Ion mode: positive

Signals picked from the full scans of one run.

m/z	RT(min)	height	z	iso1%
677.331	10.27	9.6e1	1	46
367.129	10.28	1.2e2	2	55
366.128	10.28	7.9e1	2	41
390.300	10.33	9.2e1	-	-
404.315	10.33	8.8e1	-	-
158.964	10.33	7.8e1	-	-
381.242	10.34	1.0e2	-	-
476.249	10.38	3.0e2	1	23
335.240	10.38	1.3e2	-	-
520.246	10.43	1.9e2	-	-
518.289	10.43	9.0e2	-	-
519.293	10.54	2.9e2	-	-
335.245	10.54	1.5e2	-	-
705.281	10.54	1.3e2	2	62
367.131	10.54	1.1e2	-	-
515.287	10.54	9.3e1	1	30
699.304	10.54	1.0e3	1	35
353.249	10.54	8.6e2	1	29
694.349	10.54	5.3e2	1	40
730.232	10.55	2.4e2	1	64
497.283	10.55	1.1e2	-	-
659.318	10.57	8.6e1	-	-
497.277	10.60	8.7e1	-	-
476.248	10.63	4.4e2	1	28
477.251	10.63	1.2e2	-	-
335.243	10.64	1.7e2	-	-
518.289	10.67	8.8e2	1	32
520.250	10.75	9.8e1	-	-
277.205	10.93	4.4e2	-	-
278.214	11.01	9.7e1	-	-
333.227	11.08	3.6e2	-	-
487.216	11.09	8.4e1	-	-
527.202	11.15	8.6e1	1	35
333.226	11.16	3.8e2	1	28
505.225	11.16	1.0e2	-	-
478.261	11.17	1.0e3	1	30
520.300	11.22	2.2e3	1	35
337.260	11.26	1.1e2	-	-
635.160	11.26	8.3e1	-	-
353.251	11.31	4.1e2	1	24
546.314	11.31	9.8e1	-	-
261.215	11.31	8.8e1	-	-
537.267	11.31	3.7e2	-	-
532.310	11.31	8.5e1	1	39
522.258	11.32	4.6e2	-	-
497.280	11.32	1.4e2	1	39
579.243	11.33	2.4e2	1	39
354.259	11.33	1.1e2	-	-
523.252	11.39	1.1e2	1	26
532.318	11.39	8.3e1	-	-
546.326	11.40	7.6e1	1	35
538.272	11.41	1.2e2	-	-
523.258	11.42	9.4e1	1	29
478.259	11.43	1.7e3	1	29
452.215	11.48	7.7e1	-	-
520.300	11.48	2.7e3	1	34
542.282	11.48	1.4e2	-	-
469.205	11.49	1.2e2	-	-
487.216	11.51	2.2e2	-	-
333.228	11.51	1.4e2	1	31
507.241	11.53	8.2e1	-	-
335.243	11.53	3.2e2	1	25
353.250	11.56	7.3e2	1	25
537.267	11.56	6.9e2	1	29
1051.531	11.56	2.6e2	1	64
522.309	11.56	2.0e2	-	-
261.211	11.56	1.6e2	-	-
560.340	11.56	1.1e2	1	32
497.279	11.56	8.6e1	1	37
261.215	11.57	1.5e2	-	-
546.328	11.57	1.3e2	-	-
579.252	11.61	1.5e2	1	40
579.242	11.62	1.6e2	1	38
337.260	11.69	1.5e2	1	30
597.263	11.70	9.2e1	-	-
522.251	11.72	2.0e2	-	-
279.220	11.74	1.9e2	-	-
279.224	11.75	1.7e2	1	23
454.265	11.78	7.6e1	-	-
496.310	11.84	1.9e2	1	29
489.235	11.91	8.8e1	-	-
335.245	11.92	1.9e2	1	24
433.211	11.93	1.1e2	-	-
335.250	12.01	1.2e2	-	-
454.265	12.08	8.0e2	1	26
518.290	12.14	7.9e1	1	28
496.304	12.15	2.0e3	1	32
579.254	12.19	8.7e1	-	-
522.322	12.22	4.7e2	1	33
480.278	12.46	1.1e2	-	-
522.323	12.50	5.4e2	1	30
337.260	12.90	2.3e2	-	-
549.380	13.00	1.2e2	1	39
531.370	13.01	2.4e2	1	42
895.428	13.01	2.0e2	1	58
873.450	13.01	1.5e2	1	55
890.475	13.01	1.0e2	-	-
659.321	13.01	8.4e1	-	-
711.417	13.02	1.7e2	1	40
465.194	13.03	1.3e2	2	47
895.426	13.10	1.5e2	-	-
353.254	13.14	1.1e2	-	-
338.267	13.20	7.9e1	1	24
491.144	13.20	7.7e1	-	-
457.205	13.23	8.1e1	-	-
435.229	13.23	8.1e1	1	23
337.260	13.24	3.2e2	1	27
417.219	13.24	1.5e2	-	-
353.253	13.38	1.0e2	-	-
312.251	13.53	1.8e2	-	-
539.157	13.56	1.4e2	-	-
965.466	13.56	9.6e1	1	57
311.244	13.56	7.2e2	-	-
465.234	13.56	2.8e2	1	28
447.226	13.56	2.1e2	1	32
302.967	13.56	8.3e1	-	-
505.224	13.59	2.3e2	-	-
417.218	13.69	1.0e2	-	-
337.265	13.70	9.7e1	-	-
524.338	13.80	1.9e2	1	31
633.367	13.98	9.0e1	-	-
599.372	13.99	1.5e2	-	-
184.984	13.99	7.6e1	-	-
600.376	13.99	1.6e2	1	42
617.376	13.99	1.1e2	-	-
139.991	13.99	8.7e1	-	-
337.259	14.05	1.3e2	-	-
355.271	14.07	9.5e1	-	-
263.230	14.08	1.5e2	-	-
352.306	14.12	2.2e2	-	-
374.288	14.14	9.7e1	-	-
279.220	14.15	6.5e2	-	-
280.228	14.15	1.8e2	1	17
335.139	14.16	2.6e2	1	19
497.280	14.21	2.8e2	1	37
742.444	14.21	1.8e2	-	-
271.078	14.21	1.2e2	-	-
733.394	14.22	1.9e3	1	44
549.379	14.22	5.9e2	1	38
756.468	14.22	2.1e2	1	40
742.456	14.22	1.9e2	-	-
531.368	14.22	1.4e3	1	40
711.415	14.22	8.2e2	1	45
739.369	14.22	2.7e2	2	76
384.173	14.22	2.6e2	-	-
335.243	14.22	2.2e2	1	26
385.173	14.22	1.4e2	2	50
693.410	14.22	1.4e2	1	45
707.341	14.22	7.6e1	-	-
693.401	14.23	1.4e2	-	-
813.330	14.23	1.3e2	1	43
743.450	14.23	7.8e1	-	-
728.440	14.24	2.9e2	1	46
767.331	14.24	7.9e1	1	70
384.676	14.25	1.3e2	-	-
271.184	14.28	1.1e2	-	-
433.220	14.28	9.7e1	-	-
599.370	14.29	2.4e2	-	-
615.364	14.29	1.3e2	-	-
337.263	14.29	1.0e2	-	-
355.267	14.29	7.9e1	-	-
600.376	14.30	5.7e2	1	45
617.379	14.30	2.3e2	1	40
616.366	14.30	1.8e2	-	-
634.374	14.31	1.2e2	1	27
672.378	14.32	9.5e1	1	53
139.992	14.40	9.0e1	-	-
466.239	14.44	1.1e2	-	-
270.086	14.44	9.5e1	-	-
465.234	14.49	5.1e2	-	-
505.221	14.50	2.6e2	1	29
139.990	14.53	8.1e1	-	-
466.238	14.54	1.4e2	-	-
539.158	14.54	1.6e2	1	36
447.225	14.55	4.8e2	-	-
311.247	14.56	1.6e2	1	23
270.087	14.56	1.0e2	-	-
447.228	14.57	4.5e2	-	-
505.221	14.58	2.5e2	-	-
256.256	14.62	3.0e2	-	-
541.163	14.63	1.1e2	-	-
660.243	14.65	8.2e1	-	-
637.259	14.66	8.0e2	1	37
654.285	14.66	1.4e2	-	-
731.381	14.68	2.9e2	1	55
529.356	14.69	1.7e2	1	39
726.419	14.69	1.2e2	-	-
507.234	14.72	1.2e2	-	-
314.268	14.79	7.8e1	-	-
873.452	14.82	8.1e1	-	-
314.263	14.82	8.0e1	-	-
313.261	14.86	3.1e2	-	-
282.269	14.87	2.7e2	1	24
541.171	14.94	1.1e2	-	-
140.997	14.94	8.2e1	-	-
376.301	14.98	1.3e2	-	-
337.153	15.00	2.4e2	-	-
507.237	15.02	2.6e2	1	27
243.879	15.06	8.3e1	-	-
735.410	15.09	1.5e2	1	47
